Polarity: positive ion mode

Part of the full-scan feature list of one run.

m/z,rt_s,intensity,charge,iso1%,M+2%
629.279,981,2.7e2,1,40,-
585.460,982,3.2e2,-,-,-
926.580,982,1.7e3,1,55,21
931.537,982,4.8e2,1,59,26
876.657,982,2.4e2,1,58,-
586.491,983,3.1e2,1,53,-
528.423,983,2.6e2,-,-,-
900.529,983,2.3e2,1,55,-
563.527,983,1.9e2,-,-,-
549.513,983,1.9e2,-,-,-
832.633,983,3.0e2,1,55,-
616.584,984,2.0e2,-,-,-
560.509,984,2.2e2,-,-,-
636.633,984,2.0e2,-,-,-
523.491,985,1.9e2,-,-,-
577.539,985,1.8e2,-,-,-
615.526,986,1.8e2,-,-,-
789.613,986,2.2e2,-,-,-
572.479,987,2.8e2,-,-,-
632.607,988,2.3e2,-,-,-
744.583,988,4.6e2,1,51,29
101.073,988,4.4e2,-,-,-
636.643,989,2.0e2,-,-,-
596.603,989,1.9e2,-,-,-
586.516,990,1.9e2,-,-,-
700.566,991,4.9e2,1,54,-
529.436,991,1.8e2,-,-,-
656.540,992,5.7e2,1,48,-
614.522,992,3.0e2,-,-,-
574.531,992,2.4e2,-,-,-
573.482,992,1.9e2,-,-,-
610.186,993,1.4e3,1,59,46
454.378,993,2.1e2,-,-,-
577.534,993,1.9e2,-,-,-
612.512,993,5.2e2,1,48,-
482.439,994,2.7e2,-,-,-
528.426,994,2.6e2,-,-,-
626.549,994,1.9e2,-,-,-
556.466,994,1.9e2,-,-,-
540.541,994,1.8e2,-,-,-
667.200,994,5.4e2,-,-,-
668.202,994,5.1e2,-,-,-
669.200,994,4.1e2,-,-,-
670.207,994,3.0e2,1,33,-
573.470,994,2.6e2,-,-,-
568.486,995,4.8e2,-,-,-
484.387,995,2.6e2,-,-,-
572.482,996,2.4e2,-,-,-
656.555,996,2.7e2,-,-,-
485.392,997,2.4e2,1,49,-
569.489,997,2.4e2,-,-,-
524.483,997,5.1e2,-,-,-
480.438,997,3.0e2,1,48,-
494.460,997,2.5e2,-,-,-
529.423,997,2.5e2,-,-,-
526.436,998,2.2e2,-,-,-
596.600,998,1.8e2,-,-,-
468.424,998,2.0e2,-,-,-
441.365,999,2.2e2,-,-,-
563.531,999,2.0e2,-,-,-
391.282,1000,2.0e3,-,-,-
392.292,1000,7.2e2,-,-,-
149.027,1000,5.4e2,1,12,-
413.271,1000,5.4e2,1,31,-
279.165,1000,3.1e2,-,-,-
803.545,1000,2.5e2,-,-,-
167.040,1000,1.8e2,-,-,-
616.577,1000,2.2e2,-,-,-
596.610,1001,1.9e2,-,-,-
371.320,1001,3.5e2,-,-,-
524.496,1001,3.4e2,-,-,-
618.591,1001,2.6e2,1,45,-
656.565,1002,2.4e2,-,-,-
577.538,1003,1.8e2,-,-,-
582.599,1003,2.3e2,-,-,-
568.577,1003,2.2e2,-,-,-
648.637,1004,2.3e2,-,-,-
573.477,1004,2.1e2,-,-,-
563.525,1005,2.0e2,-,-,-
622.619,1007,2.7e2,1,40,-
468.419,1007,2.1e2,-,-,-
496.478,1007,2.1e2,-,-,-
612.532,1007,2.0e2,-,-,-
565.544,1007,1.9e2,-,-,-
608.607,1008,2.7e2,-,-,-
556.472,1008,2.0e2,-,-,-
684.599,1008,1.8e2,-,-,-
658.527,1009,2.1e2,1,62,-
549.504,1009,2.1e2,-,-,-
573.479,1009,2.0e2,-,-,-
605.565,1009,1.9e2,-,-,-
572.479,1009,2.7e2,-,-,-
630.589,1009,2.2e2,-,-,-
524.506,1010,2.9e2,1,48,-
600.533,1010,2.2e2,-,-,-
579.564,1010,1.9e2,-,-,-
492.448,1010,1.9e2,-,-,-
536.166,1011,2.2e3,-,-,-
537.169,1011,1.3e3,-,-,-
538.167,1011,8.3e2,1,39,22
526.437,1011,2.0e2,-,-,-
636.635,1011,2.1e2,-,-,-
551.530,1012,1.9e2,-,-,-
537.512,1013,2.1e2,-,-,-
591.543,1013,2.1e2,-,-,-
628.567,1013,2.0e2,-,-,-
630.593,1013,2.0e2,-,-,-
535.495,1013,1.8e2,-,-,-
454.398,1014,2.1e2,-,-,-
596.612,1014,2.1e2,-,-,-
601.514,1014,2.0e2,-,-,-
563.490,1015,4.7e2,-,-,-
612.536,1015,2.1e2,-,-,-
743.441,1015,2.7e2,-,-,-
565.539,1015,1.9e2,-,-,-
615.529,1015,1.8e2,-,-,-
769.488,1016,1.2e3,-,-,-
760.449,1016,2.4e2,-,-,-
588.545,1016,2.3e2,-,-,-
800.482,1016,1.9e2,1,59,-
786.469,1016,1.8e2,-,-,-
589.524,1016,1.8e2,-,-,-
662.645,1016,1.9e2,-,-,-
764.521,1017,9.4e3,-,-,-
765.537,1017,4.0e3,1,28,9
834.573,1017,1.3e3,1,54,24
1511.024,1017,1.1e3,1,93,47
790.544,1017,6.0e2,1,51,-
848.581,1017,5.2e2,1,45,-
808.549,1017,4.7e2,1,54,63
831.572,1017,4.5e2,1,62,-
847.566,1017,3.9e2,-,-,-
747.508,1017,3.8e2,1,55,-
815.535,1017,3.6e2,1,59,-
826.546,1017,2.6e2,1,65,-
335.275,1017,1.8e2,-,-,-
650.545,1017,1.8e2,-,-,-
585.452,1017,3.0e3,1,46,-
778.547,1017,2.0e3,1,48,17
792.560,1017,5.5e2,1,50,20
1515.980,1017,4.1e2,1,98,49
785.461,1017,3.1e2,-,-,-
658.424,1017,3.0e2,1,35,-
567.449,1017,2.6e2,-,-,-
607.588,1017,2.1e2,-,-,-
738.479,1018,8.1e2,1,45,14
770.491,1018,5.8e2,1,37,-
698.450,1018,4.4e2,1,47,-
563.484,1018,4.1e2,-,-,-
567.455,1018,2.8e2,-,-,-
752.501,1018,1.8e2,1,57,-
720.418,1018,3.1e2,1,43,-
1084.833,1019,5.7e2,1,67,29
702.215,1019,2.9e2,1,68,63
952.597,1019,2.0e2,-,-,-
593.572,1019,2.2e2,-,-,-
321.320,1020,2.8e2,1,36,-
338.319,1020,2.6e3,-,-,-
675.676,1020,2.3e3,1,52,13
339.343,1020,1.9e3,-,-,-
338.877,1020,8.8e2,-,-,-
338.631,1020,3.6e2,-,-,-
340.363,1021,3.2e2,-,-,-
954.611,1021,1.9e3,1,60,22
959.567,1021,7.6e2,1,56,22
614.522,1021,4.0e2,-,-,-
578.562,1021,3.9e2,-,-,-
613.501,1021,3.2e2,-,-,-
228.202,1021,2.7e2,-,-,-
561.493,1021,2.3e2,-,-,-
573.483,1021,2.2e2,-,-,-
624.638,1021,2.2e2,-,-,-
642.579,1021,2.2e2,-,-,-
551.530,1021,2.1e2,-,-,-
559.484,1021,2.1e2,-,-,-
312.332,1021,1.8e2,-,-,-
580.577,1022,3.9e2,-,-,-
604.579,1022,3.7e2,-,-,-
608.604,1022,3.7e2,1,48,-
632.606,1022,3.2e2,-,-,-
968.628,1022,2.8e2,1,64,34
630.589,1022,2.7e2,-,-,-
554.559,1022,2.5e2,-,-,-
610.621,1022,2.4e2,-,-,-
628.555,1022,2.4e2,-,-,-
644.604,1022,2.3e2,-,-,-
591.544,1022,2.3e2,-,-,-
577.542,1022,2.2e2,-,-,-
672.633,1022,1.9e2,-,-,-
590.562,1022,3.6e2,-,-,-
928.558,1022,3.1e2,1,60,-
454.407,1022,3.0e2,-,-,-
570.475,1022,2.9e2,-,-,-
546.499,1022,2.6e2,-,-,-
603.543,1022,2.2e2,-,-,-
607.596,1022,2.1e2,-,-,-
598.519,1022,1.9e2,-,-,-
595.595,1022,1.9e2,-,-,-
592.578,1023,4.2e2,1,54,-
588.545,1023,3.0e2,-,-,-
582.590,1023,2.9e2,-,-,-
549.507,1023,2.4e2,-,-,-
579.558,1023,2.4e2,-,-,-
615.520,1023,2.3e2,-,-,-
542.450,1023,2.3e2,-,-,-
556.463,1023,2.2e2,-,-,-
933.523,1023,1.9e2,-,-,-
888.528,1023,1.9e2,1,61,-
586.506,1023,2.9e2,-,-,-
526.435,1023,2.4e2,-,-,-
589.534,1023,2.0e2,-,-,-
533.479,1023,1.9e2,-,-,-
640.574,1023,1.8e2,-,-,-
562.530,1024,3.7e2,-,-,-
440.365,1024,3.0e2,-,-,-
596.607,1024,2.9e2,1,40,-
484.391,1024,3.1e2,-,-,-
528.425,1024,3.1e2,-,-,-
607.586,1024,2.3e2,-,-,-
540.546,1024,2.2e2,-,-,-
480.449,1024,2.2e2,-,-,-
565.542,1025,2.3e2,-,-,-
581.579,1025,1.8e2,-,-,-
552.544,1025,3.7e2,-,-,-
524.512,1025,3.3e2,-,-,-
646.622,1025,2.8e2,1,56,-
656.576,1025,2.5e2,-,-,-
537.506,1025,2.3e2,-,-,-
659.578,1025,1.8e2,-,-,-
618.590,1026,3.6e2,-,-,-
574.528,1026,3.1e2,1,58,-
610.613,1026,2.2e2,-,-,-
542.455,1026,2.1e2,-,-,-
652.658,1026,1.9e2,-,-,-
594.590,1026,4.3e2,-,-,-
604.574,1026,3.9e2,1,52,-
440.368,1026,3.4e2,-,-,-
700.615,1026,2.3e2,-,-,-
591.560,1026,2.1e2,-,-,-
521.477,1026,2.1e2,-,-,-
642.584,1026,2.1e2,-,-,-
396.341,1026,1.9e2,1,41,-
633.597,1026,1.9e2,-,-,-
530.454,1026,1.9e2,-,-,-
531.451,1026,1.9e2,-,-,-
482.432,1027,3.4e2,-,-,-
636.634,1027,2.8e2,-,-,-
549.515,1027,2.1e2,-,-,-
519.466,1027,1.8e2,-,-,-
568.576,1027,2.6e2,-,-,-
650.651,1027,2.5e2,1,48,-
556.472,1027,2.2e2,-,-,-
504.449,1027,2.1e2,-,-,-
587.507,1027,2.0e2,-,-,-
542.451,1027,2.0e2,-,-,-
558.494,1027,1.9e2,-,-,-
479.430,1027,1.9e2,-,-,-
629.550,1027,1.8e2,-,-,-
620.606,1028,3.7e2,-,-,-
602.562,1028,3.1e2,1,56,-
616.574,1028,2.7e2,-,-,-
573.485,1028,2.4e2,-,-,-
518.465,1028,2.2e2,-,-,-
571.477,1028,2.2e2,-,-,-
626.562,1028,1.9e2,-,-,-
478.436,1028,1.8e2,-,-,-
538.528,1028,3.6e2,-,-,-
563.520,1028,2.5e2,-,-,-
532.482,1028,2.4e2,-,-,-
615.515,1028,2.4e2,-,-,-
601.523,1028,2.1e2,-,-,-
530.463,1028,2.0e2,-,-,-
619.586,1028,2.0e2,-,-,-
654.605,1028,1.9e2,-,-,-
445.330,1028,1.9e2,-,-,-
517.437,1028,1.8e2,-,-,-
560.514,1029,2.9e2,-,-,-
494.465,1029,2.6e2,-,-,-
529.440,1029,2.4e2,-,-,-
561.505,1029,2.1e2,-,-,-
466.432,1029,1.8e2,-,-,-
606.593,1030,4.5e2,1,48,-
750.526,1030,4.4e2,1,65,26
492.452,1030,2.4e2,-,-,-
674.649,1030,2.0e2,-,-,-
764.534,1031,7.5e2,-,-,-
572.480,1031,3.4e2,-,-,-
586.513,1031,2.5e2,-,-,-
419.328,1031,2.4e2,-,-,-
612.540,1031,2.3e2,-,-,-
670.598,1031,2.0e2,-,-,-
547.493,1031,2.0e2,-,-,-
438.395,1031,2.0e2,-,-,-
638.645,1031,1.8e2,-,-,-
763.518,1031,6.0e2,-,-,-
663.459,1031,3.7e2,1,59,20
628.562,1031,2.4e2,-,-,-
708.520,1031,2.2e2,-,-,-
694.500,1032,2.6e2,1,62,-
648.634,1032,2.9e2,-,-,-
624.636,1033,2.3e2,1,36,-
518.468,1033,2.2e2,-,-,-
526.533,1033,2.2e2,-,-,-
483.432,1033,1.9e2,-,-,-
610.621,1033,2.5e2,1,50,-
551.527,1033,2.3e2,-,-,-
570.480,1034,2.7e2,-,-,-
605.573,1034,2.1e2,-,-,-
698.614,1034,2.0e2,-,-,-
581.572,1034,2.0e2,-,-,-
678.678,1035,1.9e2,-,-,-
533.475,1035,1.9e2,-,-,-
538.530,1035,3.3e2,-,-,-
636.640,1035,2.7e2,-,-,-
573.486,1035,2.1e2,-,-,-
660.629,1036,2.2e2,-,-,-
543.456,1036,1.8e2,-,-,-
684.205,1036,6.0e2,1,70,55
505.444,1036,2.0e2,-,-,-
646.619,1037,2.8e2,-,-,-
521.483,1038,2.0e2,-,-,-
635.617,1038,1.9e2,-,-,-
631.574,1038,1.8e2,-,-,-
700.611,1039,2.4e2,-,-,-
622.620,1039,3.3e2,-,-,-
571.480,1039,2.1e2,-,-,-
506.467,1040,2.7e2,-,-,-
554.559,1040,2.3e2,-,-,-
650.650,1040,2.5e2,-,-,-
539.529,1040,1.9e2,-,-,-
596.608,1041,2.7e2,-,-,-
523.497,1041,2.0e2,-,-,-
640.569,1041,1.9e2,-,-,-
634.620,1041,3.4e2,-,-,-
587.519,1041,2.0e2,-,-,-
603.550,1041,1.9e2,-,-,-
482.439,1042,2.9e2,-,-,-
664.667,1042,2.1e2,-,-,-
588.542,1042,2.9e2,-,-,-
602.557,1043,2.8e2,-,-,-
454.404,1043,2.7e2,-,-,-
591.551,1043,2.0e2,-,-,-
642.586,1043,1.9e2,-,-,-
860.671,1043,1.9e2,1,61,-
766.543,1043,1.1e3,1,55,19
771.500,1043,6.8e2,1,44,-
587.486,1043,3.2e2,-,-,-
816.637,1043,2.6e2,-,-,-
780.563,1043,2.6e2,-,-,-
519.457,1043,1.8e2,-,-,-
537.512,1045,2.2e2,-,-,-
772.611,1045,3.2e2,1,50,23
503.424,1045,1.8e2,-,-,-
728.599,1046,3.5e2,1,47,-
570.473,1046,2.7e2,-,-,-
584.509,1046,1.9e2,-,-,-
630.584,1046,2.6e2,1,50,-
792.564,1047,4.5e3,1,48,15
797.516,1047,1.3e3,1,51,17
613.488,1047,9.1e2,-,-,-
806.575,1047,8.4e2,1,51,20
766.512,1047,7.3e2,-,-,-
614.499,1047,6.3e2,-,-,-
726.481,1047,3.9e2,-,-,-
862.600,1047,3.6e2,1,55,-
771.467,1047,3.6e2,1,42,-
748.449,1047,3.5e2,1,52,-
1567.086,1047,3.2e2,1,92,56
813.490,1047,3.2e2,1,59,29
788.478,1047,3.0e2,1,49,-
615.525,1047,2.7e2,-,-,-
1572.040,1047,2.5e2,1,82,49
731.447,1047,2.4e2,-,-,-
644.603,1047,2.4e2,-,-,-
836.581,1047,2.1e2,1,52,-
828.510,1047,2.1e2,-,-,-
684.574,1047,4.0e2,1,54,-
529.432,1047,2.3e2,-,-,-
642.576,1048,2.2e2,-,-,-
526.434,1048,1.9e2,-,-,-
640.553,1049,3.4e2,-,-,-
586.511,1049,2.6e2,-,-,-
641.547,1049,2.1e2,-,-,-
598.534,1049,2.0e2,-,-,-
664.658,1049,2.1e2,-,-,-
542.451,1049,1.9e2,-,-,-
678.676,1049,1.8e2,-,-,-
654.583,1049,1.8e2,-,-,-
619.589,1050,1.9e2,-,-,-
584.513,1050,1.9e2,-,-,-
596.515,1050,3.2e2,1,56,-
520.483,1050,2.9e2,-,-,-
561.509,1050,1.8e2,-,-,-
552.521,1051,5.0e2,-,-,-
632.600,1051,2.8e2,-,-,-
454.399,1051,2.6e2,-,-,-
519.461,1051,1.9e2,-,-,-
605.575,1051,1.9e2,-,-,-
522.496,1051,3.4e2,-,-,-
636.633,1051,2.9e2,-,-,-
